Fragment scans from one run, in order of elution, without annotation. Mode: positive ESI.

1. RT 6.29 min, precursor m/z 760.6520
86.0981|2%;125.0005|6%;184.0734|100%;185.0765|57%;186.0782|30%;498.3465|2%;758.1492|9%

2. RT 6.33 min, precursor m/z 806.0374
124.9997|2%;146.9810|2%;184.0728|100%;185.0760|6%;597.4844|4%;621.4893|3%;622.4905|17%;623.5063|4%;647.4924|4%;648.4987|2%;721.4771|6%;722.4751|2%;746.4829|10%;747.4861|5%;747.5677|3%;758.5522|2%;759.5743|5%;771.4747|2%;771.5002|3%;772.4980|7%;780.5492|28%;781.5521|25%;782.5670|6%;783.5489|2%;783.5750|3%;784.5855|72%;785.5883|97%;786.5937|51%

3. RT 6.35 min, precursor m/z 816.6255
184.0732|14%;758.5706|100%;807.5732|1%;808.5907|2%;816.6171|31%

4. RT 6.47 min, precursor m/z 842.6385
184.0733|11%;659.5013|5%;783.4935|7%;784.5851|100%;842.6359|17%

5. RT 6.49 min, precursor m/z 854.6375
184.0738|11%;671.5034|1%;767.5743|3%;795.4786|1%;796.5851|100%;854.6349|22%

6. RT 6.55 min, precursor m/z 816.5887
184.0732|17%;757.5162|1%;758.5698|28%;796.5902|1%;816.5909|100%

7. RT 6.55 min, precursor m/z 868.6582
184.0732|13%;767.5774|1%;785.5864|2%;809.5880|3%;810.5996|100%;868.6512|31%

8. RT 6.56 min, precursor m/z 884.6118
184.0733|15%;185.0752|1%;783.5778|2%;784.5833|3%;785.5826|4%;796.5837|13%;797.5903|100%;818.5801|1%;840.5360|2%;884.6135|84%

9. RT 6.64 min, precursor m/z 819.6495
184.0733|36%;185.0765|4%;636.5074|3%;760.4913|3%;760.5839|8%;761.5881|100%;782.5688|3%

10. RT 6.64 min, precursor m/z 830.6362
184.0724|18%;465.3482|1%;647.4979|11%;771.4897|13%;772.5822|100%;809.5811|1%;830.6469|38%

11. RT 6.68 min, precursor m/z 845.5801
86.0969|4%;146.9859|2%;184.0732|44%;185.0771|6%;219.1740|6%;220.1884|3%;478.3262|3%;550.3151|4%;649.5082|3%;662.5264|9%;673.5171|13%;744.5715|5%;744.6105|5%;758.5661|56%;760.5898|10%;761.5495|3%;761.5914|24%;762.5913|100%;774.6019|13%;782.5906|5%;786.5228|5%;787.6058|35%;787.6473|3%;797.5045|10%;797.5354|4%;832.5640|5%;834.6049|53%;835.5837|5%

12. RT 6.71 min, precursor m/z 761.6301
86.0980|4%;125.0002|10%;166.0628|2%;184.0729|100%;184.9620|3%;185.0753|42%;496.3404|3%;497.3431|4%;505.3469|2%;578.5226|2%;759.1626|14%

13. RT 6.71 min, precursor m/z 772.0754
125.0011|1%;146.9806|2%;184.0736|52%;185.0772|4%;478.3204|1%;504.3510|4%;505.3513|3%;577.5229|4%;599.4814|2%;599.5052|8%;600.5047|8%;723.4981|13%;724.4988|9%;760.5846|100%;761.5877|89%;762.5908|2%;763.5981|1%;770.1107|2%;772.0780|32%

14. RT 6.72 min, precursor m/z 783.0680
124.9999|4%;146.9803|7%;184.0730|100%;577.5189|15%;599.4994|34%;600.5127|4%;723.4913|45%;724.4927|12%;760.5806|4%;761.5915|12%;762.5903|9%;783.0743|4%

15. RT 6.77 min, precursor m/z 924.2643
184.0739|5%;223.0645|2%;266.9955|2%;267.0134|1%;281.0477|9%;309.2831|2%;341.0078|4%;341.0270|5%;355.0689|19%;355.1082|2%;371.1018|19%;429.0823|13%;445.1205|13%;519.1336|5%;810.6033|5%;811.5809|1%;822.6093|2%;833.5956|11%;834.6046|33%;835.5987|2%;835.6326|3%;836.6050|24%;836.6672|2%;837.6094|13%;856.5538|1%;857.5620|3%;889.2302|7%;924.2710|100%

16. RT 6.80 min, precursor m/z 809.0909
86.1000|2%;125.0025|3%;146.9782|6%;184.0732|100%;185.0771|4%;603.5323|8%;625.5200|19%;749.5122|27%;760.5632|3%;761.5912|2%;782.5775|2%;783.5500|2%;786.6029|14%;787.5978|18%;787.6251|4%;788.6034|23%;789.5950|7%;790.5998|8%

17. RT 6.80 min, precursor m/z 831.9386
125.0028|1%;166.0622|1%;184.0729|50%;185.0759|5%;526.3334|2%;627.5398|1%;648.5798|2%;649.5207|3%;772.5580|2%;773.5037|6%;786.5786|1%;786.6089|2%;810.6003|93%;811.6035|100%;812.6057|40%

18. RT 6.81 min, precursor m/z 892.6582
184.0726|9%;266.0636|1%;309.2702|2%;506.3579|3%;526.3280|8%;608.3141|2%;627.5363|1%;831.9437|2%;832.5498|5%;832.6013|2%;834.6025|100%;888.3400|1%

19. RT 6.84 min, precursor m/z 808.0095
184.0734|36%;185.0767|4%;524.3684|1%;785.6035|1%;786.6008|82%;787.6039|100%;788.6069|51%

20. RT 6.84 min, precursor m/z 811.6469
86.0980|4%;125.0000|9%;184.0727|100%;184.9609|3%;185.0752|37%;524.3708|3%;525.3748|4%;809.0157|17%

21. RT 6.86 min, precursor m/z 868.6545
184.0733|10%;810.6006|100%;868.6509|26%

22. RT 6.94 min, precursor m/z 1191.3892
184.0733|8%;749.5070|1%;750.5206|2%;760.5710|2%;760.6001|1%;786.5977|100%;787.6024|25%;788.6025|6%;808.5804|31%;809.5847|26%;810.5978|45%;811.6053|1%;836.6105|3%;1191.3871|51%

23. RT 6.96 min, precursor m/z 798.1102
124.9981|2%;146.9831|2%;184.0735|43%;185.0756|3%;502.3301|4%;506.3612|2%;603.5366|4%;604.5536|2%;625.5184|15%;626.5000|2%;626.5252|6%;627.5366|1%;628.5394|1%;656.5568|1%;749.5096|15%;750.5043|7%;750.5299|3%;768.5481|1%;786.5970|100%;787.6046|83%

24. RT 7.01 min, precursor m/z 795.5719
184.0733|32%;185.0770|4%;653.5541|8%;654.5549|100%;782.5670|3%;786.6038|26%;787.6010|20%

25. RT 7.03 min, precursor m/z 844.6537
184.0735|11%;786.6024|100%;844.6533|26%

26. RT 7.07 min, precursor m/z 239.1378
77.0416|4%;84.0844|30%;105.0340|65%;110.0292|40%;123.0828|14%;127.0542|32%;127.0871|27%;137.0708|5%;152.0720|10%;154.0861|35%;155.0394|46%;155.0546|28%;155.0905|20%;163.0778|100%;169.0895|26%;170.0845|42%;197.0963|51%;197.1346|46%

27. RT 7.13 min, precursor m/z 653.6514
60.0840|1%;100.1148|2%;101.1068|3%;102.1276|46%;252.2755|5%;253.2733|4%;264.2685|27%;265.2710|22%;266.2755|10%;282.2797|5%;283.2852|2%;284.2814|6%;308.2902|3%;340.2971|1%;506.5195|4%;516.5112|4%;517.5131|3%;518.5203|9%;534.5273|32%;535.5286|35%;536.5308|100%;543.6677|1%;552.5328|14%;553.5381|13%;554.5422|30%;618.5104|2%;636.5388|5%;653.6536|97%

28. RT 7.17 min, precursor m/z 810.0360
124.9994|7%;146.9748|5%;184.0735|100%;579.5427|13%;580.5608|6%;601.4996|8%;626.5111|23%;626.5840|12%;651.5356|26%;725.5374|6%;726.5453|6%;749.5453|9%;750.4912|9%;750.5126|16%;750.5676|28%;763.5930|12%;775.5240|10%;775.5369|17%;776.5266|9%;784.5781|85%;785.5910|74%;785.6614|7%;786.5828|16%;786.6086|13%;787.5649|10%;800.5942|9%;800.6409|7%;807.6193|45%

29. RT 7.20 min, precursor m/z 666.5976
88.1125|26%;184.0739|3%;280.1196|2%;337.2775|1%;369.3484|4%;568.2414|1%;568.2594|1%;568.2709|5%;568.3026|1%;606.3035|2%;621.2889|3%;621.3141|1%;623.3176|1%;623.3387|2%;624.3262|15%;648.5642|3%;648.6181|6%;649.4379|1%;649.4919|1%;666.6031|100%

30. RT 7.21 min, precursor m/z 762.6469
86.0979|4%;124.9999|10%;166.0629|2%;184.0729|100%;184.9617|4%;185.1674|2%;492.3469|4%;510.3571|7%;579.5345|3%;760.1722|15%

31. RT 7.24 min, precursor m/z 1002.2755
133.0841|18%;177.1094|15%;281.0495|25%;282.0442|15%;297.0863|26%;309.2831|100%;343.0016|21%;355.0761|23%;357.0698|74%;358.0752|18%;359.0587|18%;371.1023|18%;372.1008|38%;373.1058|76%;374.0992|18%;429.0952|26%;430.0897|17%;445.1182|25%;446.1094|33%;447.1165|62%;449.1194|28%;503.1052|26%;504.1140|17%;505.1105|37%;581.1195|14%;967.2618|75%;985.6257|24%;996.6945|50%

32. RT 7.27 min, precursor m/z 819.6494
184.0738|19%;185.0757|3%;429.2283|2%;446.2000|5%;504.3570|4%;579.5365|100%;621.6032|2%;635.5511|2%;635.6163|2%;636.5392|9%;657.6133|3%;716.4545|11%;720.5577|62%;758.4954|6%;759.5051|88%;760.5329|34%;761.5854|25%;777.5250|4%;811.6575|4%;811.7053|2%

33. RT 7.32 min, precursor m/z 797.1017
124.9984|2%;184.0728|100%;655.5668|24%;656.5666|5%;725.5194|2%;782.5626|4%;783.5701|5%;783.6304|3%;784.5733|9%;785.5831|3%;786.5990|3%;788.6161|76%;794.0296|2%;797.1092|5%

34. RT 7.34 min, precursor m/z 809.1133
184.0722|100%;185.0772|15%;504.3464|26%;505.3373|10%;506.3600|23%;580.5350|22%;625.5015|11%;625.5149|26%;625.5724|31%;628.5947|11%;650.5896|10%;666.9786|14%;725.5111|35%;726.5358|9%;749.4977|16%;749.5658|38%;751.5128|24%;762.5913|10%;784.5652|25%;784.5913|59%;787.6151|17%;788.6290|35%;789.6188|42%;790.6389|11%;790.6539|10%;806.5333|11%;806.5616|16%;807.5690|10%

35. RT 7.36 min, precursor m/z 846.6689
184.0735|11%;788.6170|100%;846.6692|21%

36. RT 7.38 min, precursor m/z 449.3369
59.0625|66%;59.0843|1%;350.3428|5%;366.2101|1%;419.3091|2%;449.3382|100%

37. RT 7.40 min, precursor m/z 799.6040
184.0732|100%;391.2864|4%;392.2892|3%;627.5325|5%;751.5240|6%;781.6559|3%;788.6152|43%

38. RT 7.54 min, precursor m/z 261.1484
83.0011|9%;98.9752|46%;99.9785|31%;140.0035|35%;141.0107|8%;141.0391|100%;159.9985|65%;160.0354|30%;177.0789|22%;200.9711|14%;201.0591|33%;201.0979|86%;202.1102|10%

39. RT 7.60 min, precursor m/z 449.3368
59.0630|66%;86.0997|1%;162.9450|3%;222.0202|2%;350.3416|1%;366.1906|1%;410.3054|2%;419.3128|30%;419.3462|1%;420.3222|1%;449.3399|100%

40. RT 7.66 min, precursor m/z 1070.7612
309.2911|2%;391.2858|3%;551.3168|2%;551.3318|2%;607.3954|9%;663.4517|100%;680.4781|18%;822.6660|1%;907.4951|1%;1010.6066|2%;1010.6249|2%;1070.7576|11%

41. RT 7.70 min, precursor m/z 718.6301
100.1141|60%;184.0731|100%;185.0805|12%;358.9758|17%;577.5494|32%;700.6154|17%

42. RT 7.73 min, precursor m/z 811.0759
125.0012|4%;184.0721|79%;264.2670|3%;626.5800|17%;627.5281|8%;627.5884|54%;630.6070|7%;750.5786|24%;751.5024|4%;751.5781|100%;786.6049|5%;792.6531|9%;792.6832|7%;808.0269|7%;808.6025|7%;811.0647|9%

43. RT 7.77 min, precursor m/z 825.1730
184.0719|48%;185.0733|5%;612.6071|5%;630.6224|6%;630.6551|3%;652.6031|20%;652.6394|4%;653.5905|4%;653.6135|9%;653.6429|3%;766.5529|8%;776.5932|33%;777.5770|16%;777.6050|9%;777.6295|4%;778.5936|4%;795.6298|6%;809.6268|7%;809.6739|8%;811.6141|3%;813.6155|11%;813.6842|100%;813.7325|4%;814.6205|14%;814.6842|81%;819.6405|12%;820.1528|3%;825.1685|95%

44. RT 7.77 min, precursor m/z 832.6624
184.0720|3%;612.6031|3%;627.5280|1%;630.6230|3%;649.5109|8%;649.5378|2%;652.6284|2%;670.6346|2%;691.5976|4%;773.5131|14%;774.5926|1%;774.6347|12%;792.5434|1%;803.1249|4%;814.6245|1%;828.6121|1%;830.0306|1%;832.6532|100%

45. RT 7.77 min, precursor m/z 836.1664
630.6208|2%;652.6015|79%;653.6017|7%;776.5939|100%;777.6000|15%;836.1666|16%

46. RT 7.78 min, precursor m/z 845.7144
184.0741|18%;465.3503|1%;758.5675|5%;786.5479|7%;787.6700|100%;845.7118|22%

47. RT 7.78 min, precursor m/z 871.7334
184.0724|17%;812.5699|2%;813.6846|100%;871.7395|18%

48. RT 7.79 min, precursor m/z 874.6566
184.0722|9%;185.0756|1%;467.3775|1%;577.5186|1%;579.5197|1%;601.5177|1%;691.5643|2%;776.6006|1%;777.5988|1%;778.6126|1%;786.6017|1%;787.6030|4%;787.6664|17%;814.6387|1%;815.4939|1%;815.5519|3%;815.6891|2%;816.6626|20%;816.7286|1%;835.6240|1%;835.6806|2%;836.6580|1%;836.6880|1%;843.6431|2%;844.1569|1%;844.6481|2%;871.8796|1%;874.6615|100%

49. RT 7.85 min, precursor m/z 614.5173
88.1102|2%;100.1146|32%;224.1193|7%;227.1957|4%;250.2552|3%;262.2540|11%;267.0028|6%;281.0069|8%;295.0274|4%;313.2744|1%;314.2770|9%;315.2822|7%;315.2914|5%;340.2983|8%;341.2753|5%;341.2911|4%;341.3055|13%;369.3479|2%;429.2321|5%;563.3589|11%;579.4417|6%;579.5077|9%;579.5380|7%;579.5510|5%;579.5623|2%;596.4124|3%;597.5401|3%;614.5250|100%

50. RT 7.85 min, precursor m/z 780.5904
146.9813|1%;184.0740|1%;322.3517|1%;335.3301|1%;361.2759|14%;389.3100|1%;420.3246|11%;484.2859|1%;575.5037|1%;597.4890|4%;639.5712|7%;721.4819|6%;762.5760|1%;762.5966|1%;780.5807|100%

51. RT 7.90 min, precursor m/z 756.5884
146.9892|1%;184.0721|3%;322.3394|1%;335.3235|1%;337.2754|19%;339.2997|1%;365.2924|1%;365.3107|2%;366.1432|1%;420.3208|13%;460.2801|4%;483.3627|1%;573.4847|1%;593.5574|1%;607.5691|1%;615.5747|7%;641.5892|1%;697.5027|2%;721.5853|1%;756.5786|100%

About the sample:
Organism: Rattus norvegicus
Material: plasma
Sex: Male
Treatment: untrained control
Method: RP LC-QTOF
Strain: low capacity runner (LCR)
Time: 4 week of age
Study: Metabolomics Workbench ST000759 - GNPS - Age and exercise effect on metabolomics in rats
